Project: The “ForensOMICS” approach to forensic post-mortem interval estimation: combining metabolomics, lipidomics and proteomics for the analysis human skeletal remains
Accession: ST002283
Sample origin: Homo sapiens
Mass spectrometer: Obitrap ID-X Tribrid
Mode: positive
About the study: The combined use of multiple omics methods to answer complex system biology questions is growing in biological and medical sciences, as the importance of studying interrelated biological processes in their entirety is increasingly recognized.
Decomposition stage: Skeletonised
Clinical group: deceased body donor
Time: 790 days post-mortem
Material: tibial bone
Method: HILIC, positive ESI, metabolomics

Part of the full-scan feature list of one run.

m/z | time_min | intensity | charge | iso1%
212.1175 | 2.75 | 1.2e5 | - | -
155.1538 | 2.75 | 1.2e5 | - | -
255.1332 | 2.75 | 1.1e5 | - | -
286.1753 | 2.75 | 9.1e4 | - | -
375.2238 | 2.75 | 8.5e4 | - | -
651.4537 | 2.75 | 7.8e4 | - | -
442.2290 | 2.75 | 7.3e4 | - | -
802.9852 | 2.75 | 6.1e4 | - | -
865.5941 | 2.75 | 5.1e4 | - | -
170.9693 | 2.76 | 1.1e5 | - | -
318.9495 | 2.76 | 6.1e4 | - | -
598.0839 | 2.77 | 6.9e4 | - | -
224.1011 | 2.77 | 5.4e4 | - | -
505.8901 | 2.78 | 3.2e5 | - | -
257.1488 | 2.78 | 3.0e5 | - | -
199.1071 | 2.78 | 2.9e5 | - | -
572.4305 | 2.78 | 2.8e5 | - | -
471.7946 | 2.78 | 2.5e5 | - | -
303.2018 | 2.78 | 2.3e5 | - | -
227.1384 | 2.78 | 2.2e5 | - | -
491.8750 | 2.78 | 1.9e5 | - | -
453.7843 | 2.78 | 1.9e5 | - | -
583.0744 | 2.78 | 1.6e5 | - | -
651.1190 | 2.78 | 1.6e5 | - | -
252.1586 | 2.78 | 1.4e5 | - | -
186.0754 | 2.78 | 1.3e5 | - | -
416.2134 | 2.78 | 1.3e5 | - | -
184.1114 | 2.78 | 1.3e5 | - | -
116.0702 | 2.78 | 1.3e5 | - | -
279.1308 | 2.78 | 1.2e5 | - | -
216.1336 | 2.78 | 1.2e5 | - | -
298.1389 | 2.78 | 1.1e5 | - | -
324.1539 | 2.78 | 1.1e5 | - | -
196.1074 | 2.78 | 1.1e5 | - | -
173.0915 | 2.78 | 1.0e5 | - | -
185.0915 | 2.78 | 9.3e4 | - | -
331.1601 | 2.78 | 9.2e4 | - | -
607.7608 | 2.78 | 9.1e4 | - | -
150.1273 | 2.78 | 8.7e4 | - | -
342.2016 | 2.78 | 8.5e4 | - | -
667.4227 | 2.78 | 8.4e4 | - | -
209.0913 | 2.78 | 7.8e4 | - | -
120.0803 | 2.78 | 7.5e4 | - | -
877.6624 | 2.78 | 7.4e4 | - | -
663.4520 | 2.78 | 7.3e4 | - | -
240.1335 | 2.78 | 7.2e4 | - | -
327.1655 | 2.78 | 7.1e4 | - | -
261.1437 | 2.78 | 7.1e4 | - | -
171.1122 | 2.78 | 6.9e4 | - | -
209.1278 | 2.78 | 6.9e4 | - | -
532.3325 | 2.78 | 6.8e4 | - | -
309.2261 | 2.78 | 6.6e4 | - | -
803.9906 | 2.78 | 6.5e4 | 2 | 125
452.3938 | 2.78 | 6.5e4 | - | -
812.5041 | 2.78 | 6.5e4 | - | -
272.0996 | 2.78 | 6.3e4 | - | -
646.9690 | 2.78 | 6.1e4 | - | -
345.2306 | 2.78 | 6.0e4 | - | -
320.1595 | 2.78 | 5.9e4 | - | -
408.3680 | 2.78 | 5.7e4 | - | -
273.2527 | 2.78 | 5.5e4 | - | -
381.2129 | 2.78 | 5.5e4 | - | -
290.1959 | 2.78 | 5.4e4 | - | -
185.1278 | 2.78 | 5.4e4 | - | -
215.1383 | 2.78 | 5.1e4 | - | -
946.1522 | 2.78 | 4.6e4 | - | -
272.1233 | 2.78 | 4.6e4 | - | -
427.3887 | 2.79 | 2.3e5 | 1 | 28
585.3983 | 2.79 | 1.8e5 | 1 | 43
625.3906 | 2.79 | 1.3e5 | - | -
167.1061 | 2.79 | 9.6e4 | - | -
267.1308 | 2.80 | 2.1e5 | - | -
170.0554 | 2.80 | 1.6e5 | - | -
238.1155 | 2.80 | 3.3e5 | - | -
281.1464 | 2.80 | 2.3e5 | - | -
357.1762 | 2.80 | 9.4e4 | - | -
413.2390 | 2.80 | 9.3e4 | - | -
367.2689 | 2.80 | 5.8e4 | - | -
620.4355 | 2.80 | 5.6e4 | - | -
290.2066 | 2.81 | 1.7e5 | - | -
250.1794 | 2.81 | 1.5e5 | - | -
235.1685 | 2.81 | 1.3e5 | - | -
379.1587 | 2.81 | 1.2e5 | - | -
197.0915 | 2.81 | 1.2e5 | - | -
206.1381 | 2.81 | 1.1e5 | - | -
229.1176 | 2.81 | 9.7e4 | - | -
492.8154 | 2.81 | 8.2e4 | - | -
169.0966 | 2.81 | 7.0e4 | - | -
707.9437 | 2.81 | 6.8e4 | - | -
679.4325 | 2.81 | 6.6e4 | - | -
302.1704 | 2.81 | 6.5e4 | - | -
223.1223 | 2.82 | 3.5e5 | 1 | 18
666.9222 | 2.82 | 3.1e5 | - | -
173.4616 | 2.82 | 2.6e5 | - | -
473.2987 | 2.82 | 2.0e5 | 3 | 71
449.6234 | 2.82 | 1.8e5 | 3 | 52
410.1704 | 2.82 | 1.6e5 | - | -
721.5051 | 2.82 | 1.3e5 | 1 | 46
723.4607 | 2.82 | 1.2e5 | - | -
458.6234 | 2.82 | 1.1e5 | 3 | 134
